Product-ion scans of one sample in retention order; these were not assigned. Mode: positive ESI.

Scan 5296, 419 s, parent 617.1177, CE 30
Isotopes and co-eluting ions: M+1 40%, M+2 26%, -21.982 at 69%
53.0484 79
205.2252 85
294.2160 93
301.0590 100
353.1506 89
356.6972 99
527.0894 88
546.7853 94

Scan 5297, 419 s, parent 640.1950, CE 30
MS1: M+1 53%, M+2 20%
56.0865 19
74.0099 19
89.0600 17
96.9179 17
179.0881 17
208.1978 18
213.8079 30
213.8183 100
228.9839 18
296.7266 20
346.6791 17
393.3144 20
401.0694 17
408.6917 21

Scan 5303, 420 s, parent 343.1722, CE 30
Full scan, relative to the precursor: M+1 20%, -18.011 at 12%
103.0615 15
105.0337 44
114.9328 15
139.1282 16
163.0752 100
171.8295 15
211.0947 17
241.0683 29
283.1153 32
301.0582 75
301.1255 48
311.1299 19
343.1730 72

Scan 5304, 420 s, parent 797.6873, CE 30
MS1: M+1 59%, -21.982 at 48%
97.0763 100
600.6463 5
699.4894 6

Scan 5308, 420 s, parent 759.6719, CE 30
59.0610 100
210.9720 8
210.9841 40
612.4888 4

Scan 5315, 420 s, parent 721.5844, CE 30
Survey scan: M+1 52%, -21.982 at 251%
53.0260 11
299.6824 12
394.9892 11
403.8697 11
434.0982 12
468.6974 12
548.9879 11
623.9764 11
677.4828 11
721.5818 100

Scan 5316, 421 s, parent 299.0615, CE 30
54.0767 3
60.0017 3
60.8975 4
64.0777 4
135.0073 3
148.9755 4
161.9118 4
171.9601 3
215.9984 3
225.9306 3
258.8500 4
266.2545 3
281.0509 14
299.0611 100

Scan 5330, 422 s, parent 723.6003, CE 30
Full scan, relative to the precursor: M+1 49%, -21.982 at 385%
61.9907 1
63.9384 1
127.1371 1
141.9902 1
168.8249 1
298.2958 1
370.2974 1
699.8133 1
699.8719 1
723.5992 100

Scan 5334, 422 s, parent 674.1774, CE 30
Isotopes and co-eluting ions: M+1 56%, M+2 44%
73.0472 37
75.0908 28
80.0559 32
89.0599 51
91.0577 100
95.9484 29
106.1164 32
158.8719 38
160.8934 32
182.8006 30
220.7830 34
220.9613 28
223.0642 29
299.0616 83
318.9593 33
384.0404 47
654.2868 36

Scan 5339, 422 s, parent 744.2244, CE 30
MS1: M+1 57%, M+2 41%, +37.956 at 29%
52.9121 38
55.0297 42
73.0472 80
74.8946 44
91.0578 100
105.0703 40
167.0547 55
223.0645 55
271.1527 40
285.0088 86
337.0763 49
344.9770 44
359.0284 68
384.3248 76
400.3226 56
542.4021 48
603.7611 47
712.5590 54

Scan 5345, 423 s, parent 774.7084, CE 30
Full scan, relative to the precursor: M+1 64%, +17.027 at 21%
74.0969 100
171.8318 7
196.9294 9
210.0478 35
210.0602 93
234.8090 7
384.3260 18
392.2544 8
412.3573 11
602.8970 7
710.6278 7

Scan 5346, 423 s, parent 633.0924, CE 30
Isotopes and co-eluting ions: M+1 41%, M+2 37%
66.0258 7
70.9639 7
86.1232 7
113.9097 7
120.0680 8
133.0276 7
210.0180 11
210.0293 13
210.0441 100
210.0693 9
210.0818 9
236.8907 7
278.1818 9
538.7878 10
561.9869 8

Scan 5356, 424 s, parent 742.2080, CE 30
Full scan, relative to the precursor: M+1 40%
55.0549 28
108.1079 23
127.8733 23
167.0544 29
184.0730 54
214.1897 40
214.2026 100
248.8530 25
263.0584 58
291.1458 25
297.9726 22
309.3617 26
337.0755 34
710.5364 22

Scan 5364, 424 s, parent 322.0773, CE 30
89.0601 5
212.1977 6
212.2124 14
281.0497 12
283.0292 5
299.0609 100

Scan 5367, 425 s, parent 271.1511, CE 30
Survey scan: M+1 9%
56.0225 4
65.9470 3
86.0476 4
159.8510 4
167.1042 6
193.0484 3
196.9912 3
211.0939 16
214.0997 7
214.1118 11
221.1293 4
229.1043 20
271.1511 100

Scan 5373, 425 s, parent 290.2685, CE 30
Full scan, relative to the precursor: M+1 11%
107.9861 6
115.0677 7
122.0813 21
211.8301 25
211.8431 40
242.2472 32
260.2239 7
266.9987 11
290.2686 100

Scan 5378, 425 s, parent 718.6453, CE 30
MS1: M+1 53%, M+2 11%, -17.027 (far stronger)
89.0601 22
105.8851 11
133.0854 11
184.0729 43
282.8527 11
355.2994 13
365.8664 12
384.3243 100
401.3532 21
409.4255 11
436.3920 11
471.7632 12
699.5457 22

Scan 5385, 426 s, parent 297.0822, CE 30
81.8738 19
100.0760 56
107.9866 17
110.9602 20
124.0927 18
133.9153 21
265.0193 21
281.0510 100
283.0303 67

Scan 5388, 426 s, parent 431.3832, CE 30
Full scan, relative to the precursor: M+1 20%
64.0641 11
69.0577 13
73.0474 23
91.0577 29
155.0245 11
191.2038 10
210.9923 20
211.0051 100
211.0195 18
211.0314 13
405.7857 12

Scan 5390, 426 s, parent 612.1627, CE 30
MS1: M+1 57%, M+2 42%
73.0473 19
91.0577 7
211.1728 11
223.0632 60
225.0424 21
281.0504 34
285.0089 17
297.0821 5
299.0609 100
355.0689 71

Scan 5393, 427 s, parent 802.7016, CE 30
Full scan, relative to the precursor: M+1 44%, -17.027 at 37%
69.1000 28
89.0601 33
102.0914 47
126.0259 31
210.1676 28
268.9124 32
311.8958 30
351.4000 36
384.3253 100
409.1629 31
459.1655 32
667.0646 29

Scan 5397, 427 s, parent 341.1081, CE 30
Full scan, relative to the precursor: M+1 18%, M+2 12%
281.0503 16
299.0610 100

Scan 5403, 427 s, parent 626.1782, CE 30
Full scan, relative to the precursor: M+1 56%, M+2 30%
52.9192 11
56.9353 10
58.8906 12
73.0473 13
86.0398 11
142.1511 10
143.9172 10
151.0574 10
167.0559 11
211.9826 22
211.9930 100
223.0634 22
299.0616 31
355.0697 34
529.0375 11

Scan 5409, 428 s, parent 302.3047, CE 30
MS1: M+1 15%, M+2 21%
261.1092 11
282.2683 4
302.3045 100

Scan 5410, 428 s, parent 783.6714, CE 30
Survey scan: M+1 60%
83.0608 100
209.0229 4
209.1938 4
212.2127 23
212.2256 7
384.3250 13

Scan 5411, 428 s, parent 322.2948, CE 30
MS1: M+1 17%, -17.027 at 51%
89.0601 7
281.0504 16
299.0609 100

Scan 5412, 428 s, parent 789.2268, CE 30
94.8905 64
121.0636 84
131.8591 77
176.8857 68
240.7458 80
240.7979 75
385.1587 82
414.1638 74
470.8036 94
538.8405 72
600.5857 84
600.6389 100
674.1348 81
699.5914 90

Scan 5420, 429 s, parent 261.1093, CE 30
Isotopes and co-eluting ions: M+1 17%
62.9822 3
212.0024 12
212.0153 12
215.9105 3
261.1094 100

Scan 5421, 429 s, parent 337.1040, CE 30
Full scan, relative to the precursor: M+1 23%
70.0410 5
210.1472 76
299.0608 14
337.1037 100

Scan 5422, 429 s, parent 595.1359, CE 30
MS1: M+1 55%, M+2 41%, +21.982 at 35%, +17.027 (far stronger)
73.0472 16
91.0577 20
223.0631 32
225.0423 38
226.0418 7
227.0217 6
281.0501 16
285.0089 24
299.0609 100
355.0689 37

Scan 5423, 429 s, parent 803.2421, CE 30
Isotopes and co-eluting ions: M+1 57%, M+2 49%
81.1123 6
93.0866 7
102.0914 9
210.2194 13
210.2317 100
384.3253 17
385.3309 8
455.8411 8
474.8653 7
529.2039 10
659.7698 8
732.8000 9

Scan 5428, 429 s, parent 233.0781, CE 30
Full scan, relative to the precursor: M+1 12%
87.1210 5
154.9439 6
210.0932 100
231.2569 5
233.0780 38

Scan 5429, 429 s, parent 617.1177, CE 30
91.0578 33
223.0633 23
224.0628 33
225.0598 38
230.8964 18
242.2388 21
289.0014 24
296.2320 19
299.0615 22
300.0611 53
301.0576 91
302.0581 63
303.0551 30
318.9136 17
357.0670 44
358.0653 36
359.0666 38
453.2179 21
461.7759 17
547.2994 20
581.9062 19
587.8663 22
617.1163 100

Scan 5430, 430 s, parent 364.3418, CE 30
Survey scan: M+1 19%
89.0600 100
103.0087 34
151.0959 76
214.9250 45
274.0867 47
312.1029 42
326.9189 39
332.9125 39

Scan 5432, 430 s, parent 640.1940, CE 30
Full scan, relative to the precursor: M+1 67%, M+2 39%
111.8807 11
162.0091 10
211.1557 100
291.2660 11
299.0615 13
309.8613 10
355.0692 11
549.7905 11

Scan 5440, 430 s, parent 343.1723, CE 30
51.9849 7
105.0336 20
114.0241 7
160.0302 8
162.0154 7
163.0748 40
180.8485 9
209.2580 8
211.0946 10
213.8181 41
241.0679 11
283.0475 11
283.1148 21
285.0101 21
301.0581 100
301.1250 14
343.1726 43

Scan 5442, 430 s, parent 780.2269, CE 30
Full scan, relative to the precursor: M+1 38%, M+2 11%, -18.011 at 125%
73.0472 100
91.0577 64
106.0543 40
139.9645 48
161.8835 48
172.1635 45
184.0729 48
232.0367 46
287.0078 67
488.7250 60
489.0518 51
699.9541 66
722.7825 50

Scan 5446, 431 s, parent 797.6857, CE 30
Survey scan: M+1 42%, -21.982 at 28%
97.0763 100
700.1962 4

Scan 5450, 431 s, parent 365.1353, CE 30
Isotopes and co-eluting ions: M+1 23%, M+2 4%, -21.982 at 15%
52.8965 5
67.9341 6
73.9416 6
108.8471 6
197.7729 6
210.1837 100
212.8746 6
223.8701 8
243.0990 8
365.1348 67

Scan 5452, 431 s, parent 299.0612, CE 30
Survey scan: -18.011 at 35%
55.0027 2
61.9807 2
97.9250 2
123.9058 2
141.9509 2
210.0577 9
210.0701 30
212.2271 2
229.0874 2
281.0501 16
283.0302 3
299.0610 100

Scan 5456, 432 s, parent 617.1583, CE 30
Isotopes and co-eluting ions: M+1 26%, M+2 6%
60.0378 10
73.0472 12
91.0577 19
208.0175 9
210.8593 100
210.8724 17
223.0634 19
224.0637 12
225.0430 9
225.0605 29
226.0592 9
227.0397 15
283.2196 11
299.0618 17
300.0615 18
301.0579 41
302.0590 32
303.0553 20
304.0590 12
357.0672 24
358.0674 36
359.0650 16
360.0665 13
395.2355 10

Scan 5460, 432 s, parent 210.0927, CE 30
58.0687 17
60.0593 16
168.0765 100
185.1083 18

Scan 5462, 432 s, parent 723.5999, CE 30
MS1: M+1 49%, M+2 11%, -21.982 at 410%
63.0911 1
91.1289 1
117.9078 1
121.9029 1
132.9633 1
145.8476 1
148.0143 1
154.1660 1
161.9843 1
230.2799 1
286.9095 1
494.3739 1
505.8969 1
613.7117 1
629.0473 1
723.5995 100

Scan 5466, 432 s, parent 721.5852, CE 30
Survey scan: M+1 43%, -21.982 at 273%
62.9573 16
89.0263 17
95.9968 19
135.1356 21
145.0413 17
465.7860 22
721.5848 100

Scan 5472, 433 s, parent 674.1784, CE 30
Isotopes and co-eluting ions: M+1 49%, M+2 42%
61.9831 39
73.0474 93
73.0989 26
75.0267 35
89.0600 70
91.0577 100
95.0421 31
108.0485 29
133.0856 47
167.0552 78
205.8975 31
223.0634 71
225.0430 37
299.0618 92
401.6910 30

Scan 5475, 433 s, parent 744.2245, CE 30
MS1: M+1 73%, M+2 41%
73.0473 93
91.0576 94
114.0733 23
145.9261 10
149.0448 32
167.0550 67
197.9829 14
198.0693 10
210.1189 13
210.1267 52
210.1396 100
221.0840 12
223.0632 31
225.0427 17
230.8421 11
239.0943 18
285.0091 71
299.0614 35
341.0172 15
344.9758 43
355.0690 39
359.0282 50
400.3192 11
400.9839 14
418.9940 26
460.9494 18
520.9283 11
583.0720 11

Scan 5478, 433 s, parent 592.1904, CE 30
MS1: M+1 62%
58.9848 9
69.0721 8
94.9713 9
210.1169 9
210.1274 14
210.1376 29
210.1519 100
223.0629 10
225.0430 11
257.9050 8
299.0607 19
507.4869 10

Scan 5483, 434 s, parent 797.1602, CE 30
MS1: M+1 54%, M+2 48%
86.0771 5
86.0998 6
97.0763 100
109.0204 6
114.8846 5
213.8933 19
213.9057 10
355.1155 6
605.0013 6

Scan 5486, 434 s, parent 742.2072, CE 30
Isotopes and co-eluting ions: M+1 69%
55.0549 23
58.9597 8
73.0473 30
91.0577 36
104.1216 8
149.0446 25
152.9182 7
157.8348 8
167.0551 34
184.0731 14
211.0699 100
225.0424 13
239.0950 20
263.0576 15
285.0098 10
299.0615 35
300.0623 9
337.0762 11
344.9760 15
359.0291 20
360.0261 9
412.3422 10

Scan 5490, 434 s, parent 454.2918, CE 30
67.0080 10
84.1199 8
89.0601 9
160.0986 9
210.8296 100
210.8439 21
288.0873 9
301.1404 21
309.8545 10
349.6888 9
413.2657 56

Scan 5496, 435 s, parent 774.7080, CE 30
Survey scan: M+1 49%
61.9929 9
74.0969 100
93.0933 8
112.0666 10
134.9999 9
161.8454 11
166.9908 9
384.3251 27
400.9370 9
401.3508 10
412.3567 12
476.6584 9
700.7194 11

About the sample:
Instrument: Thermo Q Exactive HF-X Orbitrap
Sample: method: reversed phase C30, polarity switching; run type: pooled QC; chromatography: Reversed phase; Thermo Accucore C30 (150 x 2.1 mm, 2.6 µm); material: Blood (plasma); sample source: Plasma VLDL Fraction; sec fraction: QC Pool
Study: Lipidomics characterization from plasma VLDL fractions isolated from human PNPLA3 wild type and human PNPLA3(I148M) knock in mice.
